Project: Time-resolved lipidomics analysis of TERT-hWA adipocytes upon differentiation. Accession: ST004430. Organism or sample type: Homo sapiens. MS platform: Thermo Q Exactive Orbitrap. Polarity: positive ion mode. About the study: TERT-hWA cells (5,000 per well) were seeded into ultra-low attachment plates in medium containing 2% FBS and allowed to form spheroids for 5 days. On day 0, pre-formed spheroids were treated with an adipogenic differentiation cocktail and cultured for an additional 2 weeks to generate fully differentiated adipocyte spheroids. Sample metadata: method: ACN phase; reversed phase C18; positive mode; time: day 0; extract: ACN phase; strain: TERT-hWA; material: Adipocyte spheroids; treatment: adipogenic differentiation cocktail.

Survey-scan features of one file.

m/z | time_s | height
305.1722 | 1528 | 5.5e4
594.6027 | 1528 | 5.1e4
560.4235 | 1531 | 5.0e4
460.3061 | 1531 | 4.8e4
626.2127 | 1533 | 5.7e4
344.1855 | 1533 | 5.3e4
352.2339 | 1533 | 5.3e4
349.2370 | 1533 | 5.2e4
279.1940 | 1536 | 5.3e4
585.4497 | 1536 | 4.1e4
273.1390 | 1538 | 6.1e4
291.1568 | 1538 | 5.9e4
371.1014 | 1538 | 5.3e4
384.3472 | 1538 | 4.6e4
263.1630 | 1541 | 4.5e4
322.2228 | 1541 | 4.5e4
427.2462 | 1541 | 4.4e4
344.0351 | 1544 | 5.8e4
307.1519 | 1544 | 5.2e4
281.2108 | 1544 | 4.9e4
612.8793 | 1546 | 8.1e4
708.5124 | 1549 | 6.2e4
319.2846 | 1549 | 5.9e4
295.9425 | 1549 | 4.8e4
367.2100 | 1552 | 5.7e4
886.7678 | 1552 | 5.0e4
280.1756 | 1557 | 4.8e4
659.5141 | 1557 | 4.8e4
409.9182 | 1560 | 5.7e4
628.1936 | 1560 | 5.5e4
594.6024 | 1560 | 5.2e4
311.2947 | 1560 | 4.8e4
336.2383 | 1560 | 4.8e4
604.7903 | 1560 | 4.7e4
276.1447 | 1560 | 4.6e4
305.2453 | 1562 | 7.5e4
330.2641 | 1565 | 7.0e4
613.1838 | 1565 | 5.9e4
531.4779 | 1565 | 5.5e4
498.4006 | 1565 | 4.3e4
670.8378 | 1568 | 6.3e4
387.1361 | 1568 | 4.8e4
346.2227 | 1570 | 8.2e4
355.2818 | 1573 | 7.6e4
371.8849 | 1573 | 5.2e4
339.1783 | 1575 | 5.5e4
284.2223 | 1578 | 4.7e4
349.2369 | 1581 | 5.6e4
357.2035 | 1581 | 5.2e4
307.3042 | 1581 | 4.8e4
752.7917 | 1586 | 6.1e4
300.1138 | 1586 | 4.7e4
588.5529 | 1591 | 5.9e4
258.2068 | 1591 | 5.7e4
672.5261 | 1594 | 5.5e4
304.2124 | 1597 | 5.9e4
301.9882 | 1597 | 5.5e4
371.1013 | 1597 | 5.0e4
263.1633 | 1597 | 4.8e4
300.2537 | 1599 | 5.4e4
688.5217 | 1599 | 5.3e4
276.2617 | 1599 | 5.2e4
344.1048 | 1602 | 1.2e5
355.1732 | 1602 | 5.8e4
291.8716 | 1602 | 5.6e4
309.2838 | 1604 | 6.7e4
253.1207 | 1604 | 5.6e4
303.9852 | 1607 | 6.2e4
341.2673 | 1607 | 5.4e4
261.2428 | 1610 | 1.3e5
293.2101 | 1610 | 8.8e4
531.4779 | 1610 | 8.2e4
613.1837 | 1610 | 6.8e4
538.8004 | 1610 | 5.8e4
833.2426 | 1610 | 5.3e4
329.2113 | 1610 | 4.7e4
256.1758 | 1612 | 9.5e4
665.4612 | 1612 | 8.8e4
538.1463 | 1612 | 7.1e4
351.1782 | 1612 | 6.2e4
498.4006 | 1612 | 5.9e4
257.2114 | 1612 | 5.3e4
269.0745 | 1615 | 6.7e4
638.6568 | 1615 | 6.6e4
290.9525 | 1615 | 5.4e4
751.5627 | 1615 | 5.4e4
306.1914 | 1618 | 8.8e4
283.2261 | 1618 | 8.7e4
389.3464 | 1618 | 8.3e4
297.2057 | 1618 | 6.4e4
460.3062 | 1618 | 6.1e4
468.8726 | 1618 | 5.0e4
519.3607 | 1620 | 5.9e4
290.1602 | 1623 | 1.1e5
252.1890 | 1623 | 1.0e5
359.8592 | 1623 | 7.0e4
560.4235 | 1623 | 5.8e4
338.2178 | 1623 | 5.5e4
344.0349 | 1623 | 5.3e4
321.2056 | 1626 | 7.5e4
